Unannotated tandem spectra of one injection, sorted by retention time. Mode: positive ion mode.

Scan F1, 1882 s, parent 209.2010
        mz  INTENSITY
  139.1328          8
  148.9789        100
  151.1815          4
  166.9963         53
  189.9317          3
  191.0247         92
  192.1394          3

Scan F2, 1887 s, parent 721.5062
        mz  INTENSITY
  397.2995         28
  572.2111         15
  595.5449         19
  597.5667         47
  636.2716        100
  637.0806         20
  639.1747         52
  639.9510         40
  653.2292         22
  659.7972         25
  660.8311         21
  661.4881         58
  662.4168         13
  663.3497         52
  676.9710         36
  702.6354         44
  703.5294         56
  704.8063         28

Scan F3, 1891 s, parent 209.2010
        mz  INTENSITY
  139.1246          8
  148.9842        100
  151.1157          3
  153.1679          2
  163.1394          3
  166.1958          6
  167.0032         46
  190.9839        100

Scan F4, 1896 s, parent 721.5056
        mz  INTENSITY
  397.4080         43
  551.2935         33
  579.2511         30
  595.3378         37
  597.6630         33
  617.2498         31
  623.4656         49
  636.3636        100
  637.3161         58
  639.0635         90
  640.1908         31
  653.4401         39
  661.0913         63
  662.0674         31
  663.6124         41
  676.0317         39
  703.6492         53
  704.4547         57

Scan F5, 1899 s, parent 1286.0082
        mz  INTENSITY
  917.6616        100
  918.6647         67
 1286.0104         87

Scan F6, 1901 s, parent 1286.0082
        mz  INTENSITY
  917.6884        100
  918.6766         95
  919.7255          9
  920.7535          3

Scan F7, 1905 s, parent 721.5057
        mz  INTENSITY
  353.3192         22
  397.2534         26
  597.5823         30
  623.3651         34
  624.3448         25
  635.9653         51
  636.7064         46
  639.3776        100
  640.2300         36
  653.4394         44
  660.9113         23
  661.6954         50
  662.9716         56
  677.3686         23
  678.1580         25
  702.6665         29
  703.6238         58
  704.6044         21

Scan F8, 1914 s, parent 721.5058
        mz  INTENSITY
  397.3944         21
  579.1141         14
  582.1514         17
  595.4395         19
  597.6239         53
  605.1602         19
  633.5602         15
  636.1740        100
  637.2563         15
  639.0950         40
  639.9016         36
  661.2954         42
  662.2252         14
  663.5604         96
  678.1523         18
  702.6538         14
  703.5839         90
  704.5111         36

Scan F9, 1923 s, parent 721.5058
        mz  INTENSITY
  351.2597         33
  397.2133         48
  571.0807         21
  595.3215         31
  597.5467         47
  617.0200         30
  635.2875         24
  636.1526         39
  636.8452         57
  639.3756        100
  640.3541         27
  653.4448         34
  661.2931         86
  663.3038         72
  664.0263         22
  702.7769         33
  703.5474         97
  704.4459         37

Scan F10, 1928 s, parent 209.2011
        mz  INTENSITY
  139.1639          7
  149.0155        100
  151.0659          2
  166.9941         52
  182.2074          6
  190.0738          4
  191.0458         71

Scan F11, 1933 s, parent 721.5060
        mz  INTENSITY
  352.1345         20
  371.2690         20
  397.1806         34
  597.4647         80
  623.3575         22
  634.9710         37
  636.3761        100
  637.2322         42
  639.1902         40
  640.2275         29
  647.5970         34
  661.3702         74
  663.4196         57
  677.1295         33
  685.3764         22
  702.6072         20
  703.5267         70
  704.3621         20

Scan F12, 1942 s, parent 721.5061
        mz  INTENSITY
  397.4007         52
  574.5892         27
  575.3691         20
  595.3524         27
  597.5586         37
  636.2720         92
  637.1486         31
  639.1858        100
  640.1099         19
  652.7990         45
  661.3430         80
  662.4131         41
  663.5234         50
  677.4069         34
  691.4778         22
  702.4814         28
  703.5300         74
  704.6106         23

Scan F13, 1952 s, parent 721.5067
        mz  INTENSITY
  397.3035         31
  558.0417         22
  575.3834         34
  595.4186         23
  597.5881         33
  623.3139         38
  636.1200         88
  637.0090         41
  639.2715         64
  640.1135         25
  653.1435         28
  653.9673         33
  661.3540         50
  663.1882         29
  663.8488         30
  702.7644         38
  703.5814        100
  704.6318         37

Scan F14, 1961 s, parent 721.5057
        mz  INTENSITY
  397.2657         78
  572.1046         35
  577.4980         25
  580.9591         27
  597.5662         79
  633.4102         27
  635.7182         48
  636.6392         78
  639.1063         59
  640.1497         60
  647.6115         28
  654.0801         28
  660.9537         43
  661.7827         50
  663.5669         67
  702.9866        100
  703.8045         75
  704.5847         35

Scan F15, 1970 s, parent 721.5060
        mz  INTENSITY
  351.3940         20
  397.2777         28
  554.9562         19
  571.2911         18
  595.2537         25
  597.5038         51
  636.0968        100
  637.1550         29
  638.5485         45
  639.4193         34
  640.1205         33
  653.4815         32
  661.4081         77
  662.6821         22
  663.5980         67
  702.4065         29
  703.4310         97
  704.3992         43

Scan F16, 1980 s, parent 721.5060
        mz  INTENSITY
  397.3170         41
  533.3972         28
  571.2533         30
  595.5891         42
  607.3219         29
  634.8222         34
  636.1434        100
  637.1143         75
  639.2625         81
  653.2285         40
  654.2317         46
  660.3679         35
  661.1541         98
  663.4630         99
  675.5237         47
  702.8791         99
  703.7089         79
  704.5538         35

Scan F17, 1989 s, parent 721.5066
        mz  INTENSITY
  397.2783          7
  557.1489          6
  574.7753          8
  595.2661          7
  597.5577          7
  623.4357          6
  636.3217         20
  637.1216         13
  639.1349         12
  661.3225         20
  662.2297          7
  663.6812         11
  676.8952          8
  685.4165          8
  702.7919          8
  703.5659         15
  704.4697         11
  721.5173        100

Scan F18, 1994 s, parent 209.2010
        mz  INTENSITY
  100.1298          2
  149.0312        100
  167.0045         43
  191.0356         78

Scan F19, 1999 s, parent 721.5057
        mz  INTENSITY
  397.2456         20
  581.0838         17
  595.3516         26
  597.6167         31
  623.3143         21
  634.9210         14
  636.4703         78
  637.2697         20
  639.3986         33
  645.2676         25
  654.0616         30
  661.0581         40
  662.0507         28
  663.4237         43
  685.8602         22
  702.6605         26
  703.6028        100
  704.6611         18

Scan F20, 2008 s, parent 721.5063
        mz  INTENSITY
  397.3575         63
  596.1498         37
  597.4509         45
  617.1730         38
  621.0618         28
  635.1115         37
  636.2666         86
  637.0445         35
  639.1385         70
  639.9457         70
  653.1830        100
  661.0797         89
  662.1912         47
  663.4373         88
  677.4116         53
  685.3848         41
  702.8707         30
  703.7628         77

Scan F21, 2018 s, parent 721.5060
        mz  INTENSITY
  550.6212         20
  555.5367         21
  597.5696         78
  615.1658         30
  623.6441         21
  636.3271        100
  637.2450         33
  639.4037         60
  647.1301         23
  653.2878         55
  660.9958         64
  661.8416         73
  662.9310         43
  663.8043         44
  675.5122         21
  678.2626         28
  703.6069         80
  704.4851         47

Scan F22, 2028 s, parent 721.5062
        mz  INTENSITY
  397.3571         47
  493.3094         29
  581.3627         30
  597.6371        100
  617.1768         34
  625.3560         28
  636.3485         97
  637.1378         61
  639.1948         89
  640.1736         26
  653.2553         38
  660.9629         87
  661.8783         44
  662.5831         28
  663.4564         89
  702.8115         38
  703.7062         49
  704.6602         34

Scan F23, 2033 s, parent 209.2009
        mz  INTENSITY
  139.0901          6
  149.0071        100
  167.0750         67
  182.1477          8
  191.0531         83

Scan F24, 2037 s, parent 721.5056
        mz  INTENSITY
  397.2328         21
  595.0955         35
  597.4647         54
  629.3546         22
  634.5664         23
  636.1789         74
  637.1553         42
  638.7601         58
  640.0947         30
  653.1403         47
  660.8765         55
  661.6767         56
  662.6144         36
  663.5172         76
  685.5240         21
  702.6010         53
  703.6259        100
  704.7185         71

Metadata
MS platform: LTQ Velos ETD
Run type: pooled QC
Method: LC-MS/MS lipidomics positive mode
Project: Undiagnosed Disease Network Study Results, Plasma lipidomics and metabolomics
